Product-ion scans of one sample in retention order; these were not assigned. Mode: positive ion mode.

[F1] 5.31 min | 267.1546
very strong (70-100%): [267.1572]
weak (0-10%): [141.0914 149.1010 173.1258 186.0876 188.1523 193.1013 225.1874 226.1507 230.0807 231.1386 233.1797 245.0462 249.2230]

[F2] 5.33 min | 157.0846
very strong (70-100%): [157.0851]
medium (10-30%): [85.0682 111.1147 139.0755]
weak (0-10%): [110.0843]

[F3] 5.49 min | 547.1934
very strong (70-100%): [337.1055]
medium (10-30%): [233.0815 338.1056]
weak (0-10%): [233.0515 234.0882 259.1144 339.1128 545.3210 545.3597]

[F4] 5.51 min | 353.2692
very strong (70-100%): [261.2236 353.2744]
medium (10-30%): [119.0914 133.0933 243.2058 262.2237 263.2427 279.2095 317.1992 335.2463 336.2657 351.2067]
weak (0-10%): [95.0860 262.2690]

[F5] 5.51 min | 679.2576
very strong (70-100%): [365.1360]
strong (30-70%): [337.1065 366.1415]
medium (10-30%): [338.1082]
weak (0-10%): [367.1417]

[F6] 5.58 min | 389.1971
very strong (70-100%): [389.1931]
strong (30-70%): [233.0793]
weak (0-10%): [137.0940 149.0591 164.1598 197.0845 223.0982 234.0744 245.2272 246.1317 296.2428 387.1900 387.2115]

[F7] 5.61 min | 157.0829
very strong (70-100%): [157.0829]
medium (10-30%): [77.8418]

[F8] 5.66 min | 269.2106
very strong (70-100%): [155.1098 251.1942]
strong (30-70%): [93.0455 137.0992 153.0955 153.1345 195.1443 223.2056 224.2122 231.0481 251.0916 251.1387 258.0381 267.1563]

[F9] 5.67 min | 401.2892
very strong (70-100%): [401.2881]
weak (0-10%): [109.1037 161.0976 163.0798 177.0524 209.8913 269.1743 292.1143 325.2121 385.2717 399.0850 399.2331 399.2809 399.3321]

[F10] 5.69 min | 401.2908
very strong (70-100%): [401.2878]
weak (0-10%): [163.0354 163.0643 163.1120 215.0228 227.1397 233.0695 261.1074 269.2159 285.0666 291.2770 345.1570 347.1592 399.3138]

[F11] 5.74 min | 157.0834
very strong (70-100%): [157.0866]
medium (10-30%): [89.0623 110.0916 139.0650]
weak (0-10%): [141.0943]

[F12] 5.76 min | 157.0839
very strong (70-100%): [111.1046]
strong (30-70%): [95.0863 139.0788]

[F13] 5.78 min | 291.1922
very strong (70-100%): [93.0449 161.0600 245.2005 275.2066]
strong (30-70%): [85.1029 98.0650 107.0746 117.0718 231.1628 255.1951 269.0989 274.2059 284.8697 289.1604]

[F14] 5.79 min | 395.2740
very strong (70-100%): [395.2786]
weak (0-10%): [87.0407 123.1163 169.0918 187.1441 203.1858 253.1199 254.1678 273.1158 337.1166 378.2567 379.3073 393.2411 393.2677]

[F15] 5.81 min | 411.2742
very strong (70-100%): [295.1523]
strong (30-70%): [296.1577 411.2722]
medium (10-30%): [97.0622 115.0780 130.0912 161.0573 279.2455 283.1471 371.1661 393.2576 409.2508 409.2772]
weak (0-10%): [102.8983]

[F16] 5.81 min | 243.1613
very strong (70-100%): [85.0622 187.1407]
strong (30-70%): [81.0376 124.1197 133.1047 143.0940 151.1027 183.1673 203.0337 204.0776 207.1786]
medium (10-30%): [91.0581 119.1559]

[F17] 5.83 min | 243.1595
very strong (70-100%): [243.1580]
medium (10-30%): [95.0852 99.0827 179.1733 180.1858 185.1624 187.1274 188.1196 197.1243 207.1773 209.1593 227.1465]
weak (0-10%): [201.1727 207.1336]

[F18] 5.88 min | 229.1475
very strong (70-100%): [229.1446]
medium (10-30%): [99.0120 101.0269 109.1052 149.0209 149.0580 155.1024 173.0802 173.1054 175.0287 210.1414 211.1057]
weak (0-10%): [163.0387 208.0972]

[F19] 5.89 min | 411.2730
very strong (70-100%): [411.2736]
strong (30-70%): [281.1410]
weak (0-10%): [149.0899 157.1195 188.0315 229.1444 241.1073 247.0652 255.1263 295.1492 393.2493 393.3168 394.2765 409.0520]

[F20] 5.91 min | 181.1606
very strong (70-100%): [181.1611]
medium (10-30%): [163.1387 163.1554 165.0958]
weak (0-10%): [81.0565 123.0742 164.1608]

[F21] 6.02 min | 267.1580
very strong (70-100%): [267.1577]
medium (10-30%): [99.0790 111.0876 139.1194 147.0635 220.1502 231.2147 233.0407 249.1420 249.2311]
weak (0-10%): [161.1275 167.1134 225.0467 233.1843]

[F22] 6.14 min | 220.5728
very strong (70-100%): [163.0777]
strong (30-70%): [105.0364]
medium (10-30%): [105.0157 216.0231]
weak (0-10%): [164.0415 179.0118 182.9704 190.9827 197.0035]

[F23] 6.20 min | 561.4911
very strong (70-100%): [561.4898]
weak (0-10%): [95.0844 109.1044 218.1602 261.1179 287.2137 293.2461 301.2132 307.2623 321.2732 405.3744 406.3757 419.3801 543.4771]

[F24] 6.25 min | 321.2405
very strong (70-100%): [321.2420]
strong (30-70%): [319.2137]
medium (10-30%): [263.1538 281.1789 319.1703]
weak (0-10%): [245.2299 251.0257 275.2067 280.0971 281.1341 281.2410 299.0759 303.1367 305.2125]

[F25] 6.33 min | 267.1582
very strong (70-100%): [267.1545]
medium (10-30%): [217.1990]
weak (0-10%): [93.9371 109.0683 111.0858 154.1231 161.0770 191.1799 197.1324 235.2139 236.1566 249.1343 250.2299 265.1742]

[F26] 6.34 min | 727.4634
very strong (70-100%): [727.4603]
weak (0-10%): [207.1080 293.1991 309.2134 312.1224 337.0612 365.1452 411.2285 467.3767 641.3525 705.4188 707.4592 725.3155 725.3712]

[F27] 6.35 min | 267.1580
very strong (70-100%): [267.1600]
strong (30-70%): [247.2401]
medium (10-30%): [91.0425 123.1186 151.1466 170.1281 175.1510 209.0675 224.9869 232.1681 235.1975 236.2009 249.1504 249.1967]

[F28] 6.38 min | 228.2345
very strong (70-100%): [228.2353]
strong (30-70%): [209.1570]
medium (10-30%): [113.0532 121.1043 149.0604 151.1001 191.1481 226.1770]

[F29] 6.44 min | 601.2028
very strong (70-100%): [601.2036]
strong (30-70%): [365.1341]
medium (10-30%): [319.2309]
weak (0-10%): [133.0885 163.0807 227.1505 233.0740 261.1114 283.2688 320.2302 349.2019 366.1292 381.0945 599.3067]

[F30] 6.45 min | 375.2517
very strong (70-100%): [375.2493]
medium (10-30%): [149.0584 373.1769 373.2030]
weak (0-10%): [115.0624 149.1370 150.0770 177.0792 179.0344 195.1350 234.0940 249.1115 261.0582 372.9461]

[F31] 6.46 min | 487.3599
very strong (70-100%): [487.3600]
medium (10-30%): [485.3449]
weak (0-10%): [165.0784 173.0803 197.0583 199.1377 210.1212 233.0792 251.1353 257.1308 305.1850 321.2210 467.3365 485.2511]

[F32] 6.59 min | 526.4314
very strong (70-100%): [509.3992]
strong (30-70%): [133.0881 177.1065 510.4144]
medium (10-30%): [227.1275 233.0781 245.1415 271.2589 272.2679 327.1999 507.3489 507.3770 510.3217 511.4070]

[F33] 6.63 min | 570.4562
very strong (70-100%): [570.4570]
strong (30-70%): [553.4291]
medium (10-30%): [133.0847]
weak (0-10%): [89.0568 177.1121 221.1396 371.2330 372.2146 509.4029 509.4304 553.2773 554.3764 554.4450 555.4423]

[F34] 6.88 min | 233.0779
very strong (70-100%): [233.0801]
weak (0-10%): [232.1412 233.1237 233.1915]

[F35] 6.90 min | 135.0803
very strong (70-100%): [135.0811]
medium (10-30%): [95.0507 107.0488]

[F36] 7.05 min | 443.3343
very strong (70-100%): [443.3371]
medium (10-30%): [441.3154]
weak (0-10%): [111.1148 145.0859 161.1365 163.1165 236.1759 259.1490 285.1852 353.2791 355.2187 389.1788 423.3289 427.3556]

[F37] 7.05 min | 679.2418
very strong (70-100%): [365.1353]
strong (30-70%): [337.1043]
medium (10-30%): [366.1421 677.4795]
weak (0-10%): [338.1085]

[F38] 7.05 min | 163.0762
very strong (70-100%): [163.0726]
medium (10-30%): [105.0316 128.0508]
weak (0-10%): [131.0443]

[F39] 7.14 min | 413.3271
very strong (70-100%): [413.3228]
medium (10-30%): [411.3576]
weak (0-10%): [157.0990 159.0747 189.1092 247.2401 272.1494 279.1788 296.2563 313.2123 335.1810 393.3620 398.2797 411.2755]

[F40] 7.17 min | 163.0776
very strong (70-100%): [163.0742]
strong (30-70%): [105.0351]
weak (0-10%): [91.0447]

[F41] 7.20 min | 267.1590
very strong (70-100%): [265.2440]
medium (10-30%): [95.0910 97.0613 99.0830 111.1219 143.0472 151.1532 155.1120 240.0690 248.2167 249.1070]
weak (0-10%): [134.9742 247.2296 265.2035]

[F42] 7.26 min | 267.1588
very strong (70-100%): [267.1554]
medium (10-30%): [97.0687 111.0840 249.1453 249.2564 265.2086 265.2556]
weak (0-10%): [133.1016 211.1095 261.0026]

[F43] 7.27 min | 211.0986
very strong (70-100%): [149.0607]
medium (10-30%): [105.0266 193.1208]
weak (0-10%): [150.0610]

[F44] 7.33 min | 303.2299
very strong (70-100%): [303.2332]
strong (30-70%): [145.0815]
medium (10-30%): [89.0184 168.0124 251.9813 252.2306 285.2271]

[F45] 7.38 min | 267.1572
very strong (70-100%): [267.1548]
medium (10-30%): [205.1877 207.1727 249.1463 265.2379]
weak (0-10%): [151.1107 207.1419 247.2190 265.2625]

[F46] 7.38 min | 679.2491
very strong (70-100%): [365.1357]
strong (30-70%): [337.1030]
medium (10-30%): [366.1418]
weak (0-10%): [338.1016 367.1430 677.4131 677.4487]

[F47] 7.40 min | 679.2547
very strong (70-100%): [365.1385]
strong (30-70%): [337.1055]
medium (10-30%): [338.1082 366.1460 677.4203]
weak (0-10%): [181.1605 233.1768 243.0952 293.2065 337.0489 445.2319 677.3481 677.4697 677.5077]

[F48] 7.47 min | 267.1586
very strong (70-100%): [267.1581]
medium (10-30%): [95.0840 107.0836 160.1225 163.1338 185.1651 213.1650 247.2337 249.1122 249.1488 249.2021 251.2453 265.1430]
weak (0-10%): [221.1994]

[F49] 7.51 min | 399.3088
very strong (70-100%): [115.0790 397.2876]
strong (30-70%): [132.0930 159.1185 161.1017 161.1293 184.1244 203.1085 241.2180 249.1284 255.1566 363.3228 379.3248 397.3246]

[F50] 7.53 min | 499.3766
very strong (70-100%): [497.3690 499.3708]
medium (10-30%): [109.1029 159.1056 189.1642 215.0560 225.0963 259.1934 261.1127 284.1318 289.2112 366.1777 424.2089 497.2744]

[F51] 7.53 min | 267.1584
very strong (70-100%): [267.1570]
medium (10-30%): [143.0682 167.1095]
weak (0-10%): [99.0724 111.1214 209.7554 217.1935]

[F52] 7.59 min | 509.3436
very strong (70-100%): [509.3405]
medium (10-30%): [507.3384]
weak (0-10%): [99.0513 127.1107 135.1223 197.0600 239.2430 253.0994 263.1782 315.2713 369.2312 462.3410 467.3354 507.8070]

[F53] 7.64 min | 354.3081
very strong (70-100%): [280.2573 312.2862]
strong (30-70%): [181.1617 197.1281 221.2259 245.2143 295.2837 309.3058 313.2974 319.3144 331.2938 337.2982 349.2989 352.2149]

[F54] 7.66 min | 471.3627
very strong (70-100%): [471.3626]
medium (10-30%): [161.1391]
weak (0-10%): [159.1240 216.1241 240.1072 255.1616 261.0995 293.2104 318.2123 365.2981 423.3298 453.3352 454.2948 469.3061]

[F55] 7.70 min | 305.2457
very strong (70-100%): [86.0279 97.1028 100.1216 145.0905 146.0593 250.1653 303.1992]
strong (30-70%): [135.1088 192.1494 265.2552 287.2083 289.2261 303.2566]
medium (10-30%): [210.0481]

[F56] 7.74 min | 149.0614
very strong (70-100%): [149.0610]
medium (10-30%): [105.0248 105.0351]
weak (0-10%): [93.0728]

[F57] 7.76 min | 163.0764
very strong (70-100%): [163.0735]
strong (30-70%): [105.0351]

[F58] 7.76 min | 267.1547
very strong (70-100%): [267.1576]
medium (10-30%): [95.0850 167.1392 249.1498]
weak (0-10%): [145.0172 150.0962 153.0872 166.1641 173.0939 247.2448 249.2387 251.1702 265.1305 265.2588]

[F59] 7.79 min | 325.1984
very strong (70-100%): [325.1972]
medium (10-30%): [265.2531 283.2653]
weak (0-10%): [111.1170 149.1284 163.1207 205.1769 224.2413 241.2582 266.2037 266.2517 269.1407 284.2686 323.1765]

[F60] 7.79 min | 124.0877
very strong (70-100%): [124.0855]
medium (10-30%): [107.0878]

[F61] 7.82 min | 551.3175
very strong (70-100%): [551.3204]
strong (30-70%): [549.3756]
weak (0-10%): [93.0587 211.0925 237.1460 311.2498 421.1580 449.2445 451.1885 451.2733 477.2313 495.2353 531.4200 549.5073]

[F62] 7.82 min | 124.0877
very strong (70-100%): [124.0855]
medium (10-30%): [123.0387]

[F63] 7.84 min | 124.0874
very strong (70-100%): [124.0904]
medium (10-30%): [113.2232]
weak (0-10%): [84.3734 109.5978]

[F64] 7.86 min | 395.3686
very strong (70-100%): [395.3676]
strong (30-70%): [173.1314]
medium (10-30%): [105.0714 111.1220 125.1329 137.1300 147.1176 156.0978 159.1069 201.1687 213.1700 219.2066 243.2061 375.2923]

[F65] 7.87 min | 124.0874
very strong (70-100%): [124.0856]
medium (10-30%): [124.0341]
weak (0-10%): [123.0925 124.0135]

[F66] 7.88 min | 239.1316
very strong (70-100%): [163.0754]
medium (10-30%): [239.1336]
weak (0-10%): [105.0274 146.8320 159.9780]

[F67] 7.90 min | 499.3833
very strong (70-100%): [499.3836]
medium (10-30%): [219.1516 261.1097 339.2786 381.2820 481.3649 481.3836 497.3262 497.3618]
weak (0-10%): [83.0829 137.0969 203.1774 218.1540 220.2000]

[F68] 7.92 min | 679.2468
very strong (70-100%): [337.1048 365.1345]
strong (30-70%): [366.1342]
medium (10-30%): [338.1114 677.4537]
weak (0-10%): [189.1584 200.1382 220.2186 263.1378 339.1024 366.0747 367.0937 421.2691 663.5022]

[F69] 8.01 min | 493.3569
very strong (70-100%): [221.1156]
strong (30-70%): [235.1177 355.2884 491.3671 493.3512]
medium (10-30%): [111.0461 123.1084 181.0827 215.1516 222.1189 235.0824 263.1679 297.1260 339.2211]

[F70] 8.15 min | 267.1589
very strong (70-100%): [81.0733 95.0872 123.1227 177.1192 185.1145 209.1196 219.2169]
strong (30-70%): [148.1454 197.1140 232.1347 250.2096 250.2368]
medium (10-30%): [251.1927]

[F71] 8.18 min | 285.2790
very strong (70-100%): [285.2826]
medium (10-30%): [164.1394 201.1814 250.2371]
weak (0-10%): [194.2500]

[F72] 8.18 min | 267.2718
very strong (70-100%): [109.1000 208.1947 249.1210]
strong (30-70%): [95.0684 175.1289 207.1352]
medium (10-30%): [237.0363]

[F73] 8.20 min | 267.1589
very strong (70-100%): [169.0499 249.1484]
strong (30-70%): [116.8384 186.0609 249.0235]

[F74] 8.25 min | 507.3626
very strong (70-100%): [507.3650]
medium (10-30%): [505.3794]
weak (0-10%): [121.0006 155.1037 195.0972 211.0755 239.2030 251.1415 253.1397 261.2179 269.1338 281.1839 467.3074 505.2906]

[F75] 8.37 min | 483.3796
very strong (70-100%): [229.1505 481.3452]
strong (30-70%): [107.0877 126.0574 186.1364 211.1225 213.1395 229.1250 245.2232 255.2350 299.0606 448.4499 463.3542 481.3842]

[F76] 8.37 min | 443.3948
very strong (70-100%): [95.0871 123.1164 177.1668 191.1827 401.3472 423.3704 425.3652 441.3587 441.3746]
strong (30-70%): [109.1012 187.1507 247.1981 257.1882 426.3177]

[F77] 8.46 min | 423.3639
very strong (70-100%): [180.9695 327.2729]
strong (30-70%): [113.1008 205.1979 217.1991 219.1494 237.0527 241.1657 242.1891 245.1756 247.2018 269.2323 339.2736 403.3670]

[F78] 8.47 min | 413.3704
very strong (70-100%): [395.3509 395.3768]
strong (30-70%): [83.0917 149.1339 159.1220 190.1640 205.1395 273.1836 283.2121 411.3263 411.3657]
medium (10-30%): [151.1141 177.1272 353.2685]

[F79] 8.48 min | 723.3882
very strong (70-100%): [723.3932]
medium (10-30%): [667.3201 708.5532]
weak (0-10%): [271.2720 319.1354 528.5207 537.2043 546.4819 691.4995 719.4739 720.5214 721.4324 721.4718 721.5052]

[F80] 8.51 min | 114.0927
very strong (70-100%): [114.0951]
medium (10-30%): [113.0714 114.0403 114.0674 114.0772]

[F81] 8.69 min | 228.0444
very strong (70-100%): [228.0431]
medium (10-30%): [99.0789 109.0992 173.0992 173.1221 226.1020]
weak (0-10%): [176.1990 209.1416]

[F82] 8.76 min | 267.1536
very strong (70-100%): [97.0257 209.1137]
strong (30-70%): [141.0878 163.0794 167.0667 181.1067 233.0796 249.1419 250.1374 251.1725]
medium (10-30%): [145.9225 166.1144 179.1042]

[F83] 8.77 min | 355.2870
very strong (70-100%): [153.0701 314.1073 353.3004]
strong (30-70%): [304.2289]
medium (10-30%): [294.7668 353.2464]

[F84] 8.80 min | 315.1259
very strong (70-100%): [149.0608]
strong (30-70%): [313.2478 313.2710]
medium (10-30%): [149.0373 150.0632 300.0515 313.1735]
weak (0-10%): [149.1754 291.1187]

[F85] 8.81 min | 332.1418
very strong (70-100%): [149.0613]
strong (30-70%): [105.0382]
medium (10-30%): [99.0569 149.0313 150.0383 151.1047 191.1384 248.0841 330.1305 330.1830]
weak (0-10%): [97.0349 148.9090 227.2267]

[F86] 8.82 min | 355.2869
very strong (70-100%): [222.1823 353.2654]
strong (30-70%): [93.0664 199.1330 222.0458 353.1862]
medium (10-30%): [104.1310 174.8320 219.9521 329.7132]

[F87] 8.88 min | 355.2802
very strong (70-100%): [105.0707 240.0660 353.3201 353.3537]
strong (30-70%): [307.1806 325.0913 352.2971]

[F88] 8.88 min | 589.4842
very strong (70-100%): [261.2188 307.1886 587.4397]
strong (30-70%): [123.0853 127.1161 171.1103 181.0760 193.1742 243.2107 311.2613 347.2356 355.2817 571.4461 571.5250]

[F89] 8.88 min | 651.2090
very strong (70-100%): [337.1036]
medium (10-30%): [338.1125 339.2870 648.4879 649.4790]
weak (0-10%): [81.0333 125.1038 187.0735 281.1772 337.0387 411.3751 421.2667 647.4786 648.4497]

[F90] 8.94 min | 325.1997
very strong (70-100%): [325.1956]
weak (0-10%): [123.0868 136.9998 199.1255 269.1373 286.8342 307.3144 323.1869]

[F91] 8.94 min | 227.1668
very strong (70-100%): [127.1073 227.1644]
strong (30-70%): [109.1017 111.0824 169.1303 173.1143 191.0954 198.1549 208.1462 209.1069 209.1463 210.1553]

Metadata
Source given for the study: environmental samples
Instrument: maXis
This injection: setting: temperate forest facility; material: soil swab near human cadaver; method: reverse phase C18, positive ESI, maXis II; treatment: cadaver decomposition
Data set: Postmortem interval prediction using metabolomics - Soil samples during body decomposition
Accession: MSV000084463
